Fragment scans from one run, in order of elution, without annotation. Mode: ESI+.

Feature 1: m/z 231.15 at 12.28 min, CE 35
71.06:15 101.02:3 115.08:5 125.13:7 127.01:5 131.09:2 143.04:100 171.11:11 185.18:10 187.13:3 190.06:3 203.18:3 213.07:19 221.94:2

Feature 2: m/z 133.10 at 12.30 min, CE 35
86.34:6 87.14:100 88.06:2

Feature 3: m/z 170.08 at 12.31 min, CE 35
152.06:100

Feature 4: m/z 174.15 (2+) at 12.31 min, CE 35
55.04:2 144.04:15 165.10:100 165.72:5 229.25:2 256.42:2 257.14:9 275.26:11

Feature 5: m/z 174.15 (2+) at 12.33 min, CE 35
55.14:3 73.11:2 130.11:10 132.03:2 144.00:20 144.90:4 157.19:5 158.10:12 164.51:32 165.24:100 166.25:2 256.34:3 257.14:12 274.24:4 275.30:14

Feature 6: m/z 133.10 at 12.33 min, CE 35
87.10:100

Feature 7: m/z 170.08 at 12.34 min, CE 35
152.09:100

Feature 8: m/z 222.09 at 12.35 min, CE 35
176.03:100 204.08:7 205.05:2

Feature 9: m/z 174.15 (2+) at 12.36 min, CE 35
55.06:2 144.07:16 165.10:100 165.71:7 229.30:2 257.04:12 274.27:2 275.28:11

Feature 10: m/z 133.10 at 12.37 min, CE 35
87.08:100

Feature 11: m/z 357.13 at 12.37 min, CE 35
177.03:17 195.04:100 339.11:7

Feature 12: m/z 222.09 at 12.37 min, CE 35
176.07:100 204.13:7

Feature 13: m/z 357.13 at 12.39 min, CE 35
177.12:17 195.01:100 339.11:6

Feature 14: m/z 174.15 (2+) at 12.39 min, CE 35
55.07:3 73.09:2 144.08:15 165.10:100 165.72:5 229.28:2 257.16:10 274.28:3 275.26:12

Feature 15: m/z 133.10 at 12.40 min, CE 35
87.09:100

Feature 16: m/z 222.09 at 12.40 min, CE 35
176.09:100 204.06:5

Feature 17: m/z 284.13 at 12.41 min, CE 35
87.00:21 105.02:100 265.44:4 266.62:53

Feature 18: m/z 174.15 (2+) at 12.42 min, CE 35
55.05:3 144.06:14 165.09:100 165.74:4 257.04:11 275.24:12

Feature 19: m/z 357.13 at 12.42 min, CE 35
177.16:14 195.02:100 321.06:2 339.06:6

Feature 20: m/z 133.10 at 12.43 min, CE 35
87.06:100

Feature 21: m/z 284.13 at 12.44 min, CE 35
87.06:23 104.98:100 265.33:5 266.63:57

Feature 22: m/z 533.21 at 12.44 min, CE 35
177.20:3 190.75:3 223.11:8 265.33:6 266.05:14 266.71:59 325.07:9 351.74:3 352.69:17 370.10:20 370.76:96 403.07:3 410.69:3 427.25:5 427.88:7 428.64:100 515.20:3

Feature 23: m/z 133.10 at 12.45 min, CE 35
87.17:100

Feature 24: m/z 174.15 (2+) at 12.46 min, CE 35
144.04:14 165.10:100 257.03:12 274.47:3 275.25:9

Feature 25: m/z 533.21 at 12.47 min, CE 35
223.14:5 265.97:14 266.89:45 324.93:4 352.05:5 352.80:14 370.05:26 370.82:100 427.04:3 428.14:31 428.78:78

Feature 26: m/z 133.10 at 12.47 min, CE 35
87.06:100

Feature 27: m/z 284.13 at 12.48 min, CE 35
87.08:20 104.97:100 265.40:4 266.66:55

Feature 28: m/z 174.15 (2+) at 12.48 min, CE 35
73.16:2 144.06:14 165.14:100 229.20:2 257.20:10 274.49:3 275.26:10

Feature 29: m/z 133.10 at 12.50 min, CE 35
86.26:6 87.07:100 88.14:3

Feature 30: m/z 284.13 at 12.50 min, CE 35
87.00:21 105.01:100 265.32:5 266.56:62

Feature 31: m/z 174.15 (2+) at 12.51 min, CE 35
55.05:2 144.13:14 165.13:100 257.04:10 274.32:2 275.26:11

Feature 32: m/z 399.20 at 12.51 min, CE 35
133.04:100

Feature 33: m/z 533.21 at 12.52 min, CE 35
177.07:7 191.24:9 209.12:28 223.09:25 231.17:14 266.51:39 267.17:23 317.14:9 352.52:21 353.23:100 370.25:27 370.97:90 385.14:8 401.21:7 403.16:15 427.97:17 428.79:94 471.23:12 489.28:10 497.21:5 514.50:13 515.12:38

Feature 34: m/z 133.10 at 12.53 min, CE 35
86.26:6 87.08:100 88.14:3

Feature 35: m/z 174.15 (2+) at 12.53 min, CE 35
54.98:3 144.13:14 165.14:100 229.09:2 257.18:11 274.39:2 275.29:11

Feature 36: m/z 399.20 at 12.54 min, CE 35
133.04:100 236.98:3 381.08:2

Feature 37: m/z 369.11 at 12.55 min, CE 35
159.00:3 177.09:6 203.03:13 207.12:24 221.15:31 239.08:100 251.02:15 307.09:16 351.12:11

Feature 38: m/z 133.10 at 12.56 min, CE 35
86.26:7 87.09:100 88.15:4

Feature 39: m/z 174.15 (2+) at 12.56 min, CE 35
55.08:3 73.05:2 144.04:14 165.07:100 165.73:8 257.18:10 274.36:3 275.29:11

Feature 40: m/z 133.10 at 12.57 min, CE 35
87.12:23 88.06:100

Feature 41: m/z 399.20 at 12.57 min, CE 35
133.05:100 237.12:3 381.22:3

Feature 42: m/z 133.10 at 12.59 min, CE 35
86.11:5 87.08:100 88.14:4

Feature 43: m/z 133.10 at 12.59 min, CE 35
87.08:24 88.07:100

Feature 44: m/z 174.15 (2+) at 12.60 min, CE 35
55.06:2 144.07:14 165.11:100 257.17:9 275.25:13

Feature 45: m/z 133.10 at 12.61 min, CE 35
87.02:100 88.06:4

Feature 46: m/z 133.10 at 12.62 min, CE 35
87.09:24 88.08:100

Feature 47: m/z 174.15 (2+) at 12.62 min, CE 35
144.14:15 165.12:100 229.29:2 257.12:9 275.24:10

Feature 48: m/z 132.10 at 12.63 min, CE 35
86.15:100

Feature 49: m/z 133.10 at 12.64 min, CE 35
86.25:6 87.08:100 88.13:4

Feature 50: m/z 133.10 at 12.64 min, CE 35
87.03:20 88.08:100

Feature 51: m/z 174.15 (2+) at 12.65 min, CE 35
55.09:2 73.12:2 144.08:13 165.14:100 229.32:2 257.12:10 274.44:3 275.27:11

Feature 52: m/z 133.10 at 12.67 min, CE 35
86.21:5 87.08:100 88.07:4

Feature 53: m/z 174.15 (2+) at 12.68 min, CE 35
144.06:13 165.13:100 257.21:9 274.19:2 275.21:12

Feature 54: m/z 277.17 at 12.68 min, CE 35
101.06:97 131.04:16 149.04:100 187.07:4 259.12:22

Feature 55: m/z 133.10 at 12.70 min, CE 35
86.24:6 87.06:100 88.16:4

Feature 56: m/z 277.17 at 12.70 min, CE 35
101.09:99 131.03:17 149.10:100 187.14:3 259.21:22

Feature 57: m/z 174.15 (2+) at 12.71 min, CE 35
55.10:2 73.10:2 144.10:13 165.17:100 257.21:10 274.33:3 275.28:11

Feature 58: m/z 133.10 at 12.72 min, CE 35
86.25:6 87.08:100 88.10:3

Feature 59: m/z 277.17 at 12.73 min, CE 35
101.10:100 131.01:19 149.01:100 187.05:5 259.23:29

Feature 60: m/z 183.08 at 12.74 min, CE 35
137.03:3 138.08:23 166.04:100

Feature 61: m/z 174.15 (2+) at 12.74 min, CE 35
55.07:2 73.10:2 144.12:13 165.12:100 257.21:8 275.23:11

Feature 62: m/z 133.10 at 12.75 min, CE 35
87.02:100 88.07:4

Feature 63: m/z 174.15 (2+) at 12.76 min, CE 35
55.08:2 73.07:3 144.05:13 165.15:100 257.08:11 274.29:3 275.28:12

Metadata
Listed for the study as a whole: Physcomitrium patens, blank sample
Acquired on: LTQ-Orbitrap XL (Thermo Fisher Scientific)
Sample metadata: tissue: gametophore; organism: Physcomitrium patens; treatment: 15N treatment; strain: Gransden
Data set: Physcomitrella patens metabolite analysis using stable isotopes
